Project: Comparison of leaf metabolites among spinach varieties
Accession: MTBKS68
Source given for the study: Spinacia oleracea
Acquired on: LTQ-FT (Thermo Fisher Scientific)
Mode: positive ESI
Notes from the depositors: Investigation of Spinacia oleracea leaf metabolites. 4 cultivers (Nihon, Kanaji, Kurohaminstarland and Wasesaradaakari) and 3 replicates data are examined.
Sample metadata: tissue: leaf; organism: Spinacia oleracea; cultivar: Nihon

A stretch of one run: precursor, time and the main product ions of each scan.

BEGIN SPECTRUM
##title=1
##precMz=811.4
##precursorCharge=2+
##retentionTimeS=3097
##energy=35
ProductMz intensity
1222.7 9
1165.6 23
1066.6 7
788.5 23
737.5 32
736.8 100
722.8 11
680.9 14
680.2 52
666.4 15
END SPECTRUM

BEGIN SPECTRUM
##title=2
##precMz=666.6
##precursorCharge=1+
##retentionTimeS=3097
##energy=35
ProductMz intensity
649.1 34
638.4 21
633.6 17
623.6 18
510.8 22
500.8 100
499.8 22
493.4 27
373.0 18
357.1 24
END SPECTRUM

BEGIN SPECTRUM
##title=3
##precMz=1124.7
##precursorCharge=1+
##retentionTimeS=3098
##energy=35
ProductMz intensity
1106.6 24
1096.6 4
1066.5 100
1038.7 3
995.6 7
864.5 3
END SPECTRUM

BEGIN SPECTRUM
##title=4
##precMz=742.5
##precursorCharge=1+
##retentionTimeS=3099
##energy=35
ProductMz intensity
601.4 100
END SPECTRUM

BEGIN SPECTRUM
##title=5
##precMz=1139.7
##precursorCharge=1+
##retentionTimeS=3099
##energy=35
ProductMz intensity
1121.6 42
1111.6 4
1081.6 100
1053.6 3
1010.6 3
END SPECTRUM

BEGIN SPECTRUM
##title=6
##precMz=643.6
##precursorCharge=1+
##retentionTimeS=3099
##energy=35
ProductMz intensity
626.5 9
625.3 100
531.2 6
520.2 4
478.1 25
450.4 5
445.6 4
431.1 34
413.4 10
372.0 5
END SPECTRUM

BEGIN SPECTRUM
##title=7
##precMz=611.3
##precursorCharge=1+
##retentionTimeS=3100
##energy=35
ProductMz intensity
579.3 34
450.3 100
449.2 70
448.1 20
438.2 11
399.2 70
398.3 63
397.2 32
196.1 10
195.1 13
END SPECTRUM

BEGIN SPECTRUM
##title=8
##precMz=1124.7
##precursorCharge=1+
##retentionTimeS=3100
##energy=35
ProductMz intensity
1106.6 26
1096.6 3
1066.5 100
1038.6 4
995.6 7
864.6 2
END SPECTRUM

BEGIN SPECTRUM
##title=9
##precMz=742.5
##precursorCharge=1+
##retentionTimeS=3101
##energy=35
ProductMz intensity
601.4 100
END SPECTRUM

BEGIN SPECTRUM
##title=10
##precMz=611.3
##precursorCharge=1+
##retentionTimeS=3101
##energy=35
ProductMz intensity
579.3 36
450.2 100
449.2 91
448.2 28
438.2 15
399.3 84
398.2 72
397.2 39
367.2 12
195.3 16
END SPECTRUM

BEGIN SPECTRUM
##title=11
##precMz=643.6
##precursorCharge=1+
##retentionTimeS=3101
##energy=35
ProductMz intensity
625.2 100
615.2 8
553.6 5
520.2 5
478.3 20
472.2 5
432.3 8
431.2 19
430.4 5
399.3 8
END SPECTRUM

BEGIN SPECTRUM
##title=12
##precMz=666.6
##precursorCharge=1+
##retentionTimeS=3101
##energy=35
ProductMz intensity
657.0 100
596.2 73
582.7 41
554.4 84
501.1 86
490.0 40
429.5 37
414.4 46
375.2 34
370.2 82
END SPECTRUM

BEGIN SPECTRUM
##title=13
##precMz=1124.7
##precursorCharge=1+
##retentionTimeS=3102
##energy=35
ProductMz intensity
1106.7 28
1096.8 4
1066.7 100
1066.1 24
1062.7 3
1038.7 4
995.5 8
949.6 3
END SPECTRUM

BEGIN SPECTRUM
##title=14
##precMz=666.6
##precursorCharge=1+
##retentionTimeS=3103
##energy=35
ProductMz intensity
658.0 100
648.3 58
633.3 34
617.6 34
607.2 29
580.4 37
537.2 32
501.8 92
500.9 41
476.9 29
END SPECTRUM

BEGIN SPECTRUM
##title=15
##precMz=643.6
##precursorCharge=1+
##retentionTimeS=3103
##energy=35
ProductMz intensity
626.4 13
625.3 100
520.1 10
479.2 9
478.2 34
432.1 12
431.1 34
430.4 12
413.2 17
399.1 8
END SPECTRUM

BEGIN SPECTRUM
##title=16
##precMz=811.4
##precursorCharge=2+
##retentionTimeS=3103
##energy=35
ProductMz intensity
1222.6 9
1165.5 19
1164.5 10
788.3 21
737.4 32
736.7 100
722.8 15
680.9 18
680.2 45
666.5 17
END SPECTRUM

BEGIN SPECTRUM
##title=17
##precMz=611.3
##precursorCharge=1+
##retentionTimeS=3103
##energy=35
ProductMz intensity
579.3 38
450.2 100
449.2 80
448.1 23
438.2 11
399.2 71
398.2 64
397.2 36
369.2 11
195.1 15
END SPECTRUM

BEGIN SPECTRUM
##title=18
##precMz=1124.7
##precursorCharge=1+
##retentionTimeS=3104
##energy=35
ProductMz intensity
1106.6 24
1096.5 3
1067.5 2
1066.5 100
1038.5 3
995.6 6
864.4 2
END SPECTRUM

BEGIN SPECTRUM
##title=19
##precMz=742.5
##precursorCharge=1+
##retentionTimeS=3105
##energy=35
ProductMz intensity
601.4 100
END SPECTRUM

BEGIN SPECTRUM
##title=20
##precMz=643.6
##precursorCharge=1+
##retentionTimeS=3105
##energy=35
ProductMz intensity
626.5 14
625.3 100
618.5 6
607.1 6
520.4 14
478.2 27
450.3 6
447.2 7
431.2 23
413.2 6
END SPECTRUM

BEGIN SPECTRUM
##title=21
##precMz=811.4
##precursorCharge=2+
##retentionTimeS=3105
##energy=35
ProductMz intensity
1222.5 11
1165.5 21
1164.5 9
794.1 9
788.5 20
737.5 26
736.8 100
722.8 12
680.4 70
666.1 15
END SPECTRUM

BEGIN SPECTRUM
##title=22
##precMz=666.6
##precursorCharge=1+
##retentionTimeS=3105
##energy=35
ProductMz intensity
648.1 32
609.2 30
502.0 50
500.8 100
499.5 35
454.3 42
423.1 31
413.3 37
311.1 31
287.4 51
END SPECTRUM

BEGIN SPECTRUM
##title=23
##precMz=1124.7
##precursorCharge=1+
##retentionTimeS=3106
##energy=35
ProductMz intensity
1106.6 23
1096.7 3
1066.5 100
1038.7 5
995.6 6
END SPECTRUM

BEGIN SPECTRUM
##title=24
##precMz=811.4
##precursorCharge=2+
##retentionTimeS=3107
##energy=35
ProductMz intensity
1165.5 17
1164.6 8
793.7 10
788.5 22
737.1 100
736.5 17
722.9 19
680.5 57
679.7 10
666.2 17
END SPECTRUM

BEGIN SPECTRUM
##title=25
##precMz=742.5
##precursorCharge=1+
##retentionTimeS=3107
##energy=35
ProductMz intensity
601.4 100
END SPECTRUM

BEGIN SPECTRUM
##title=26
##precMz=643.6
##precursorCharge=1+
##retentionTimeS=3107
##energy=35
ProductMz intensity
626.4 9
625.2 100
611.3 5
479.2 11
478.2 36
431.3 17
430.2 7
413.2 6
387.4 5
255.3 5
END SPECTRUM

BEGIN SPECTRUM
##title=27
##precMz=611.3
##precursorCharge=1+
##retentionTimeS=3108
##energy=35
ProductMz intensity
579.3 36
450.3 100
449.2 70
448.2 14
438.3 15
399.3 75
398.2 68
397.1 31
367.2 11
195.1 12
END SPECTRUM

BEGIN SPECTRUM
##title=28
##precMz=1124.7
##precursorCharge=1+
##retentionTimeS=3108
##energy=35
ProductMz intensity
1106.6 24
1096.6 4
1066.5 100
1038.6 4
995.6 7
864.2 2
END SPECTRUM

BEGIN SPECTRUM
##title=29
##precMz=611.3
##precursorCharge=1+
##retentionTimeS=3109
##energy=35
ProductMz intensity
579.4 34
450.2 100
449.2 72
448.2 25
438.2 13
437.2 11
399.4 71
398.3 63
397.3 38
195.1 13
END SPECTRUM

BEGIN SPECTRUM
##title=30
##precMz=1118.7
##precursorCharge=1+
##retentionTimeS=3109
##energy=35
ProductMz intensity
1091.8 80
1081.6 51
1075.7 100
1010.9 38
1008.1 75
962.7 42
948.7 64
910.4 37
877.7 51
733.2 38
END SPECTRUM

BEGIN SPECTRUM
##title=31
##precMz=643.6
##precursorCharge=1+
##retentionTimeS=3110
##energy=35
ProductMz intensity
626.3 13
625.3 100
611.2 7
530.4 5
478.1 26
448.3 5
431.1 38
413.3 6
401.0 5
370.7 6
END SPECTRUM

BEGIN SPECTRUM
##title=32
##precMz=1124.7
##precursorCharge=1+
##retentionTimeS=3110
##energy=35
ProductMz intensity
1106.6 31
1096.6 5
1066.7 100
1066.0 23
1062.7 2
1038.6 3
995.6 7
994.8 2
864.4 2
END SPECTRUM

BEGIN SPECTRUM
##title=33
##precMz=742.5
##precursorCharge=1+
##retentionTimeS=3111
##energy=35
ProductMz intensity
601.4 100
END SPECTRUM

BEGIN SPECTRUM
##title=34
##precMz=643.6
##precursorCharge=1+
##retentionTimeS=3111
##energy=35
ProductMz intensity
626.3 10
625.2 100
615.1 8
486.5 5
479.2 8
478.3 18
448.2 6
432.2 12
431.1 26
196.2 5
END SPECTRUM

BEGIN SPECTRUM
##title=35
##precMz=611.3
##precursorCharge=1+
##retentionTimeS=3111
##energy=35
ProductMz intensity
579.4 39
450.2 100
449.2 66
448.2 24
399.3 71
398.3 55
397.2 29
367.1 11
196.2 10
195.1 15
END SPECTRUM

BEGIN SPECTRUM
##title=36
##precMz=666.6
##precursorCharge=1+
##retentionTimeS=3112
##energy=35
ProductMz intensity
657.8 31
649.1 36
648.0 26
631.6 18
619.6 24
576.7 29
553.3 21
539.1 20
501.1 100
499.6 29
END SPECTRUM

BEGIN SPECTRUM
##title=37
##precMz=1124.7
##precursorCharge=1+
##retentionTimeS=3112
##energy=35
ProductMz intensity
1106.6 24
1096.6 4
1066.5 100
1038.6 3
995.6 7
END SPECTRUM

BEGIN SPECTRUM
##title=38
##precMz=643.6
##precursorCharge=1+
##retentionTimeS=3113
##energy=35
ProductMz intensity
626.4 15
625.3 100
615.1 8
583.2 8
520.4 13
511.1 8
479.2 8
478.2 56
431.1 35
430.2 11
END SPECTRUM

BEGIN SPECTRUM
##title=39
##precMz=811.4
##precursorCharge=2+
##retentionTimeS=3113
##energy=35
ProductMz intensity
1165.5 22
1164.5 9
793.5 12
788.5 26
737.5 34
736.7 100
723.0 13
680.9 19
680.2 55
666.4 16
END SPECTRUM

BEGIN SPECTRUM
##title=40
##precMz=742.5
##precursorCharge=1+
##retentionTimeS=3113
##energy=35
ProductMz intensity
601.4 100
END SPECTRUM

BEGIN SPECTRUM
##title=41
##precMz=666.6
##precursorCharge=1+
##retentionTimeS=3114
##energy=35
ProductMz intensity
651.6 21
633.1 23
611.5 32
509.8 22
500.9 60
500.1 100
454.3 62
412.5 38
352.4 20
321.4 23
END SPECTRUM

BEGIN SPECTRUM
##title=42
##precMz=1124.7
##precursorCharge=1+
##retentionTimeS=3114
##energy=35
ProductMz intensity
1106.6 24
1096.6 3
1066.5 100
1038.7 2
995.6 6
END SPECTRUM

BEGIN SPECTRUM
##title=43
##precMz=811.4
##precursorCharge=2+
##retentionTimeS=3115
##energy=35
ProductMz intensity
1222.6 10
1165.6 20
1164.5 10
793.5 11
788.4 22
737.4 33
736.8 100
722.7 14
680.3 69
666.2 15
END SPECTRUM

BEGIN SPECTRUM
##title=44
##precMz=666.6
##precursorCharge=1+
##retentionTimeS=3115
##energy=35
ProductMz intensity
648.8 75
599.4 26
530.5 26
529.7 37
503.7 32
501.7 54
501.1 100
500.3 97
457.1 41
413.7 25
END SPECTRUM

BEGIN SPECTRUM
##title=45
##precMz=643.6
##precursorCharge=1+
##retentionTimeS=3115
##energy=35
ProductMz intensity
625.2 100
585.6 5
532.3 8
520.1 5
478.4 17
431.3 14
430.6 5
413.1 10
399.4 4
381.3 5
END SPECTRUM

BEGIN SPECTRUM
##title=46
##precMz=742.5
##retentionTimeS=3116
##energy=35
ProductMz intensity
601.4 100
END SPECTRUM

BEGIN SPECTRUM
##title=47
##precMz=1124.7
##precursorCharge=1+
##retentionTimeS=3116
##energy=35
ProductMz intensity
1106.6 27
1096.6 4
1067.7 2
1066.6 100
1065.9 13
1038.6 3
995.6 8
END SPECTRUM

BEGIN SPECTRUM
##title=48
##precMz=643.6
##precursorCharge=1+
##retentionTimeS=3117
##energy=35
ProductMz intensity
626.3 11
625.3 100
615.2 18
611.5 7
607.5 7
478.1 9
432.2 7
431.3 27
430.2 8
413.5 7
END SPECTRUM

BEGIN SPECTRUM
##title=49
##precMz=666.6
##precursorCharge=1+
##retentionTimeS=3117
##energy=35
ProductMz intensity
649.4 39
648.5 38
620.6 22
617.8 19
543.8 23
502.1 33
501.2 100
500.1 27
371.3 18
325.6 38
END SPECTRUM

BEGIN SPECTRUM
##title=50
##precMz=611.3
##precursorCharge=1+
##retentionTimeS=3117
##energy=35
ProductMz intensity
579.3 40
450.2 100
449.3 86
448.3 26
438.3 13
399.2 75
398.3 68
397.2 32
366.2 11
195.2 15
END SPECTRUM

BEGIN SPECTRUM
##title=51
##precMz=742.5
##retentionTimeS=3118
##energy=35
ProductMz intensity
601.4 100
END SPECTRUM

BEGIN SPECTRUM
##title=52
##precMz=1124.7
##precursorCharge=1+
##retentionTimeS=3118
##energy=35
ProductMz intensity
1106.6 26
1096.5 4
1066.6 100
1065.9 14
1062.7 2
1038.6 5
995.6 7
899.6 2
864.4 3
END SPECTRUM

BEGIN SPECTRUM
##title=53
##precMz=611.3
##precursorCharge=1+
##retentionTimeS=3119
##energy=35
ProductMz intensity
579.3 39
450.3 100
449.2 87
448.2 21
438.1 17
399.2 71
398.3 60
397.2 41
367.3 12
195.2 12
END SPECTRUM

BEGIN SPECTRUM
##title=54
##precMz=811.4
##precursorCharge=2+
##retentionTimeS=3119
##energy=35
ProductMz intensity
1165.6 20
1164.5 8
793.6 10
788.3 17
737.4 33
736.7 100
722.9 19
680.9 17
680.2 61
666.4 20
END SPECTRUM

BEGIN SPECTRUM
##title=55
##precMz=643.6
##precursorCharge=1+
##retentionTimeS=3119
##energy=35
ProductMz intensity
626.5 15
625.3 100
583.3 7
566.1 9
520.1 12
479.3 11
478.3 43
445.4 7
431.3 35
195.2 7
END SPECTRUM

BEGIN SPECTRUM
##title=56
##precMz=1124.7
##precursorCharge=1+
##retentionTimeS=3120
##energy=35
ProductMz intensity
1106.6 30
1096.6 4
1067.7 2
1066.6 100
1066.0 19
1038.6 4
995.6 8
END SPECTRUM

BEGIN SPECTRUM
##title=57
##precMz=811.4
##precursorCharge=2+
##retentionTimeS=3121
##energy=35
ProductMz intensity
1165.6 14
1164.6 13
793.5 10
788.5 24
737.1 100
736.4 20
723.0 20
680.9 12
680.2 55
666.2 13
END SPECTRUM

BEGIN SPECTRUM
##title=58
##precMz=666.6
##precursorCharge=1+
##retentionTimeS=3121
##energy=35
ProductMz intensity
657.0 21
649.1 13
648.5 18
607.4 18
501.1 100
499.9 22
449.4 17
447.4 13
398.3 17
354.0 14
END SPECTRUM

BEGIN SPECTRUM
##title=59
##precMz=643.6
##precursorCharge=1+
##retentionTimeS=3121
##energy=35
ProductMz intensity
626.4 11
625.3 100
608.2 8
486.5 7
479.2 4
478.2 13
450.1 6
431.6 14
430.8 20
339.6 7
END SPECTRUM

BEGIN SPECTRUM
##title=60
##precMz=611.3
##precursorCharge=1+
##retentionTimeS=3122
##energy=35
ProductMz intensity
579.3 39
450.3 100
449.3 85
448.3 31
438.2 12
437.2 12
399.3 73
398.2 68
397.2 41
195.3 11
END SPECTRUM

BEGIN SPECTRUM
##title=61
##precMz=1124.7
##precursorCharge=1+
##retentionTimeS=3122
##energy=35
ProductMz intensity
1106.6 27
1105.8 3
1096.6 4
1067.6 3
1066.6 100
1065.8 19
1038.6 3
995.6 8
994.8 2
864.5 2
END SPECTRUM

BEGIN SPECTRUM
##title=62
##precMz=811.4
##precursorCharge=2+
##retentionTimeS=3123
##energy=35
ProductMz intensity
1165.5 18
793.6 10
788.6 21
737.4 33
736.8 100
728.0 9
722.8 13
680.9 17
680.3 55
666.5 16
END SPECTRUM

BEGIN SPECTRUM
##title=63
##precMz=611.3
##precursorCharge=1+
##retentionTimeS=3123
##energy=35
ProductMz intensity
579.4 43
450.3 100
449.3 82
448.2 22
438.2 11
399.3 72
398.3 60
397.2 39
369.2 10
195.2 15
END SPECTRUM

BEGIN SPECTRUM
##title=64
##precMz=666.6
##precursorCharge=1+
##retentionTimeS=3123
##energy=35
ProductMz intensity
649.8 54
649.0 49
608.3 33
606.3 56
592.7 31
500.9 100
469.6 36
455.4 30
414.4 45
234.7 36
END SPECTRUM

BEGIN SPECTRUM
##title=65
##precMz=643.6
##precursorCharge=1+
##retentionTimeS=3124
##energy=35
ProductMz intensity
626.3 18
625.3 100
615.2 8
597.6 7
520.3 7
479.3 8
478.2 21
432.4 6
431.2 19
399.5 6
END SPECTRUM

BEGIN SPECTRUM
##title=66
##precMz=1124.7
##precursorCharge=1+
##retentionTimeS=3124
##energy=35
ProductMz intensity
1106.6 27
1096.6 3
1067.6 4
1066.6 100
1065.9 13
1038.5 4
995.7 5
END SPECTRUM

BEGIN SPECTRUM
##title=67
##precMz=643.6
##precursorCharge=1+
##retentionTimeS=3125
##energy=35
ProductMz intensity
626.4 9
625.3 100
624.6 12
611.3 7
478.1 16
432.2 7
431.3 22
413.3 10
339.1 6
195.2 8
END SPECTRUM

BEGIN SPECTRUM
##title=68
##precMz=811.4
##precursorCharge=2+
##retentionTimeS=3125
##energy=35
ProductMz intensity
1222.5 9
1165.5 18
793.9 11
788.5 29
737.5 35
736.7 100
722.9 18
681.0 14
680.2 56
666.5 16
END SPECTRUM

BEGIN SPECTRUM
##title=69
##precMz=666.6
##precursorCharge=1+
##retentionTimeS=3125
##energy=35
ProductMz intensity
649.4 34
648.4 22
614.8 28
608.4 27
599.4 39
558.2 31
502.2 34
500.9 100
455.1 30
398.2 31
END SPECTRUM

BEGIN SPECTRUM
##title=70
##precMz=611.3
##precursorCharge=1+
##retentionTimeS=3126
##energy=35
ProductMz intensity
579.3 36
450.2 100
449.2 68
448.3 24
399.2 73
398.2 53
397.2 28
367.3 12
366.2 12
195.1 13
END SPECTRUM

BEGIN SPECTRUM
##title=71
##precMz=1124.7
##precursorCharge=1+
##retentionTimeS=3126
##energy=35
ProductMz intensity
1106.6 24
1096.5 3
1066.5 100
1038.6 3
995.6 6
END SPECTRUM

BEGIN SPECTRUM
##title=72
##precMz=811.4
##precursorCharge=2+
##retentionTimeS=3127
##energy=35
ProductMz intensity
1222.5 7
1165.5 15
1164.5 12
788.6 17
737.5 27
736.7 100
723.1 10
680.9 13
680.1 44
666.6 11
END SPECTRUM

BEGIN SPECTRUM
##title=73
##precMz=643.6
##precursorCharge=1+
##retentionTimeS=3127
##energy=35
ProductMz intensity
626.1 7
625.3 100
615.3 6
613.6 8
591.9 9
478.1 6
445.2 5
431.2 24
430.3 5
322.4 7
END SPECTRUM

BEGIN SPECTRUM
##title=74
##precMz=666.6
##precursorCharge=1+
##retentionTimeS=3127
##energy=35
ProductMz intensity
648.7 71
638.6 45
622.5 37
520.9 89
502.1 48
501.2 100
499.3 82
353.1 30
339.5 35
210.2 30
END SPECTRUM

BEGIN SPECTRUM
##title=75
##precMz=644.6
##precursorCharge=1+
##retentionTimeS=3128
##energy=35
ProductMz intensity
628.4 27
627.3 22
626.4 100
600.3 19
436.2 18
433.3 14
432.3 34
431.2 16
406.3 13
192.0 15
END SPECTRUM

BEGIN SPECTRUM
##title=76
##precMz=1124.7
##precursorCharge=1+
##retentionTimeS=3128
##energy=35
ProductMz intensity
1106.5 28
1096.7 4
1066.6 100
1065.8 17
1038.6 4
995.5 8
864.6 2
END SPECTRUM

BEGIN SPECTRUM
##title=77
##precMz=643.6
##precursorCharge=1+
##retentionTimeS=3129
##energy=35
ProductMz intensity
626.3 22
625.3 100
608.6 7
514.8 7
478.1 30
445.2 6
432.2 7
431.4 43
430.3 11
339.0 6
END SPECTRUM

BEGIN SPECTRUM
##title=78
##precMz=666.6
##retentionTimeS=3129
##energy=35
ProductMz intensity
657.1 86
649.4 88
638.4 61
617.3 62
605.0 53
580.3 66
552.3 100
520.3 63
501.0 66
301.1 69
END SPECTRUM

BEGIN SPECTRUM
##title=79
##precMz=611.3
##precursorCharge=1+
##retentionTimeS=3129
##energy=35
ProductMz intensity
579.3 37
450.2 100
449.2 82
448.1 23
438.1 13
437.2 12
399.2 76
398.3 79
397.3 46
195.2 14
END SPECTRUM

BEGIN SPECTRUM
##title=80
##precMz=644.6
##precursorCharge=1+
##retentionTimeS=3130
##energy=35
ProductMz intensity
627.3 30
626.2 100
577.5 10
538.2 11
534.7 23
479.3 25
478.3 10
436.2 9
433.3 23
258.3 10
END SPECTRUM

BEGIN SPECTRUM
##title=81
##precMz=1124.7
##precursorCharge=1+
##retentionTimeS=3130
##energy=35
ProductMz intensity
1106.6 29
1096.6 5
1067.5 3
1066.6 100
1066.0 21
1038.5 5
995.5 9
864.5 3
END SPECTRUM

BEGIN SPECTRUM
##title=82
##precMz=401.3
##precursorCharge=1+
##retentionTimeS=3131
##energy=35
ProductMz intensity
392.2 55
383.3 25
343.3 40
278.3 22
277.3 20
265.2 28
209.2 24
197.3 20
187.2 100
145.2 66
END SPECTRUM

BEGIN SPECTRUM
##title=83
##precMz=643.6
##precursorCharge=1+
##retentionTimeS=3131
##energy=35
ProductMz intensity
626.3 11
625.2 100
611.5 8
585.4 6
478.1 10
449.9 7
431.2 36
430.5 6
225.1 6
195.2 7
END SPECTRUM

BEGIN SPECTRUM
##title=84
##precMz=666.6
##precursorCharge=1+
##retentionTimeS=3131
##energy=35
ProductMz intensity
658.2 28
648.9 44
633.5 13
628.7 15
501.8 31
500.7 100
489.5 17
474.0 13
454.9 20
332.2 13
END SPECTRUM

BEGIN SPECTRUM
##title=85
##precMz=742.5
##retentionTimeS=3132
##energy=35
ProductMz intensity
601.4 100
END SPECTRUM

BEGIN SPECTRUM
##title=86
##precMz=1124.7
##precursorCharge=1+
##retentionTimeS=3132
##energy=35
ProductMz intensity
1106.6 26
1096.5 4
1067.6 2
1066.6 100
1038.7 4
995.7 5
995.0 3
END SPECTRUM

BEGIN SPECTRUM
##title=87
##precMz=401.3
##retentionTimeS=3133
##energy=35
ProductMz intensity
392.2 25
383.5 26
343.3 46
331.3 31
239.4 25
221.2 30
209.3 34
197.2 43
187.3 100
145.3 64
END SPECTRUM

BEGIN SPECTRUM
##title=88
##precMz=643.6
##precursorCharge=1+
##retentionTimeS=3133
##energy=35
ProductMz intensity
626.3 9
625.3 100
528.1 7
520.3 10
478.8 10
477.8 11
450.2 7
432.4 10
431.2 27
399.2 7
END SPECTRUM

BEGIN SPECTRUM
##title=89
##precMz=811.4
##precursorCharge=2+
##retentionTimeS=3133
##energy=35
ProductMz intensity
1165.6 21
1164.5 9
793.6 9
788.5 26
737.4 26
736.8 100
722.7 12
680.9 21
680.2 50
666.4 19
END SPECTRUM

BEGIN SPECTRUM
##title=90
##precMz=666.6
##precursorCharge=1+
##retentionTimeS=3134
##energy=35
ProductMz intensity
649.3 100
648.6 40
617.5 46
559.2 36
557.6 28
553.5 60
517.6 39
501.3 82
500.2 54
343.0 39
END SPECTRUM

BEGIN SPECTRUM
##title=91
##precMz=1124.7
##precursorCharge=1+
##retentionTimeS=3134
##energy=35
ProductMz intensity
1106.6 28
1105.7 4
1096.6 4
1066.6 100
1065.8 30
1062.6 2
1038.6 4
995.7 8
949.5 2
864.5 2
END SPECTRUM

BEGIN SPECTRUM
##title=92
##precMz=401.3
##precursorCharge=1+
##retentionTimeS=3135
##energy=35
ProductMz intensity
392.4 35
383.3 36
343.3 31
331.2 25
279.3 22
265.4 20
209.3 21
187.3 100
173.3 20
145.2 43
END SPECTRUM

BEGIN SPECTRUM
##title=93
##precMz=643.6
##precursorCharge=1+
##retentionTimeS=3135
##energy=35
ProductMz intensity
634.8 6
626.3 8
625.3 100
615.3 10
478.2 24
450.1 9
432.5 8
431.0 20
370.7 6
340.3 10
END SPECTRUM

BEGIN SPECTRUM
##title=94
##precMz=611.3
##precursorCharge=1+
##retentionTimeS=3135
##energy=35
ProductMz intensity
579.2 47
450.1 100
449.2 71
448.1 20
438.2 14
399.3 76
398.2 63
397.2 37
196.2 13
195.1 12
END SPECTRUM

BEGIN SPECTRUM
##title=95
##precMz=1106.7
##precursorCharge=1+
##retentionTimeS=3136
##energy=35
ProductMz intensity
1079.6 16
1078.6 100
1062.7 11
995.6 36
994.7 11
949.5 45
897.5 13
864.4 25
750.5 11
749.6 10
END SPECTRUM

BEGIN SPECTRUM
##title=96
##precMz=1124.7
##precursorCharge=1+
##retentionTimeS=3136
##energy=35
ProductMz intensity
1106.6 21
1106.0 3
1096.6 3
1066.5 100
1038.6 3
995.7 6
END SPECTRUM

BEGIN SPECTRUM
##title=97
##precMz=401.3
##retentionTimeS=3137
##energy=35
ProductMz intensity
392.4 35
383.3 24
343.3 34
278.2 27
265.2 25
221.2 22
197.2 23
187.3 100
173.3 26
145.3 39
END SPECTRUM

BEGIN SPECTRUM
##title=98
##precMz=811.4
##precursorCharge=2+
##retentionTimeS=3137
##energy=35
ProductMz intensity
1165.5 14
1164.5 15
793.2 9
788.1 18
737.4 18
736.7 100
722.7 13
681.0 10
680.1 51
666.2 18
END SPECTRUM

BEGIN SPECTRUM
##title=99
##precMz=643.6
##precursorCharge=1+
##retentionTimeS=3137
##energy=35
ProductMz intensity
626.2 19
625.2 100
611.4 11
583.2 12
520.2 20
479.2 10
432.1 9
431.3 33
430.2 11
429.2 8
END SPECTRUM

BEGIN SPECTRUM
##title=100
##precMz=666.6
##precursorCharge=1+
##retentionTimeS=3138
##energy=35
ProductMz intensity
650.4 18
648.3 62
644.0 23
629.7 28
547.5 24
502.0 19
501.4 100
500.2 77
413.6 24
396.4 20
END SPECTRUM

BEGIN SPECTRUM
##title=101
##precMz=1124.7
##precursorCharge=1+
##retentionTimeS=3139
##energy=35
ProductMz intensity
1106.6 30
1096.6 4
1066.6 100
1065.9 19
1038.8 3
995.6 5
864.6 2
END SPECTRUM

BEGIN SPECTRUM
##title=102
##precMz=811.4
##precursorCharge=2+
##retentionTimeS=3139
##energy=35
ProductMz intensity
1165.6 18
1164.6 13
793.5 11
788.5 28
737.5 33
736.8 100
722.8 15
680.5 60
679.8 12
666.2 16
END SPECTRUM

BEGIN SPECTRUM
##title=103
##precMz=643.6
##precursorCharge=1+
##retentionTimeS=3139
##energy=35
ProductMz intensity
637.5 7
626.3 8
625.2 100
478.2 25
450.2 11
432.2 18
431.1 36
413.4 23
399.2 7
376.1 10
END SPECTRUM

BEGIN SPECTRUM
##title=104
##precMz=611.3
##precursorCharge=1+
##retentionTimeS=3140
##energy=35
ProductMz intensity
579.3 36
450.2 100
449.2 75
448.2 24
399.2 72
398.2 62
397.2 36
367.2 11
366.2 12
195.2 14
END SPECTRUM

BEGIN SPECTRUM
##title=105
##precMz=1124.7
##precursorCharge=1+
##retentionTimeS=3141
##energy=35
ProductMz intensity
1106.6 24
1096.5 3
1066.5 100
1038.5 4
995.6 6
END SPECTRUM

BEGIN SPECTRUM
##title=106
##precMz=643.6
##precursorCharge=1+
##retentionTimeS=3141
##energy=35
ProductMz intensity
635.0 8
626.4 18
625.2 100
623.3 7
520.2 8
486.2 8
478.1 25
445.2 10
431.3 12
413.4 7
END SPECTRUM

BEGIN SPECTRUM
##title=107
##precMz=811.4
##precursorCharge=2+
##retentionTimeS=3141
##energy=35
ProductMz intensity
1222.5 8
1165.5 16
1164.7 10
793.6 9
788.6 18
737.0 100
723.0 16
681.0 12
680.2 43
666.2 9
END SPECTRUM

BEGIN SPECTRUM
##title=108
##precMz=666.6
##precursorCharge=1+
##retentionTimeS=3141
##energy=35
ProductMz intensity
645.7 40
623.0 35
607.0 33
558.7 34
518.5 28
501.8 100
500.3 36
492.3 32
397.5 29
345.4 35
END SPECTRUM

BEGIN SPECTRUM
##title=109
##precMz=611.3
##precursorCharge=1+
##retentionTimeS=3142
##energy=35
ProductMz intensity
579.3 52
450.2 100
449.2 91
448.3 20
438.2 16
399.3 81
398.2 77
397.2 38
366.2 11
195.2 12
END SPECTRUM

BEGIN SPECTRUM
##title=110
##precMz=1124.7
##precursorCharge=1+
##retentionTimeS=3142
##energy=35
ProductMz intensity
1106.6 23
1105.7 4
1096.6 3
1066.6 100
1065.6 18
1038.7 4
995.6 6
994.6 2
END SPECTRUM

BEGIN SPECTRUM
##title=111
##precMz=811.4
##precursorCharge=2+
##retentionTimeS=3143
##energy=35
ProductMz intensity
1165.5 21
1066.5 10
793.6 11
788.5 32
737.5 41
736.8 100
723.0 20
681.1 13
680.2 64
666.2 12
END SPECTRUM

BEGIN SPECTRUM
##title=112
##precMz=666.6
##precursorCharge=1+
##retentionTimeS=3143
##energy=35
ProductMz intensity
657.6 41
579.3 20
553.3 29
527.9 13
501.1 100
500.2 51
483.2 14
414.2 15
337.2 14
325.6 24
END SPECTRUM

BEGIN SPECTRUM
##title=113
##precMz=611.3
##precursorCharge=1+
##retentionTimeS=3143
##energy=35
ProductMz intensity
579.3 39
450.3 100
449.2 65
448.2 25
438.2 13
437.2 10
399.3 76
398.3 63
397.2 33
195.1 14
END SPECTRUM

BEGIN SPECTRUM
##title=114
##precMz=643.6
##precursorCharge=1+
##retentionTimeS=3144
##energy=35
ProductMz intensity
626.3 16
625.2 100
592.0 12
583.3 12
479.1 10
477.8 9
446.4 9
432.2 16
431.0 44
399.2 10
END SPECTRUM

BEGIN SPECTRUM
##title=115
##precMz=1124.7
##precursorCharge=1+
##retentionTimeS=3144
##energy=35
ProductMz intensity
1106.6 24
1096.5 3
1066.5 100
1038.5 3
995.5 7
END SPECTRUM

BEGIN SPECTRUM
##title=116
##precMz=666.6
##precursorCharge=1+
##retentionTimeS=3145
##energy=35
ProductMz intensity
657.2 45
649.6 47
648.2 63
564.9 32
523.4 32
502.0 59
501.2 70
500.5 100
414.3 31
412.2 74
END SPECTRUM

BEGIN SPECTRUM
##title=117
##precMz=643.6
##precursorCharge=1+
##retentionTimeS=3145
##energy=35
ProductMz intensity
626.2 17
625.2 100
610.7 14
583.2 13
549.8 18
478.3 20
450.4 17
431.2 64
430.2 17
403.1 14
END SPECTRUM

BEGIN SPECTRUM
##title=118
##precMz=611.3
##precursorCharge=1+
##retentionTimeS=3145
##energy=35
ProductMz intensity
579.3 32
578.5 12
450.3 100
449.2 77
448.2 24
438.2 14
399.2 67
398.2 62
397.2 30
195.1 13
END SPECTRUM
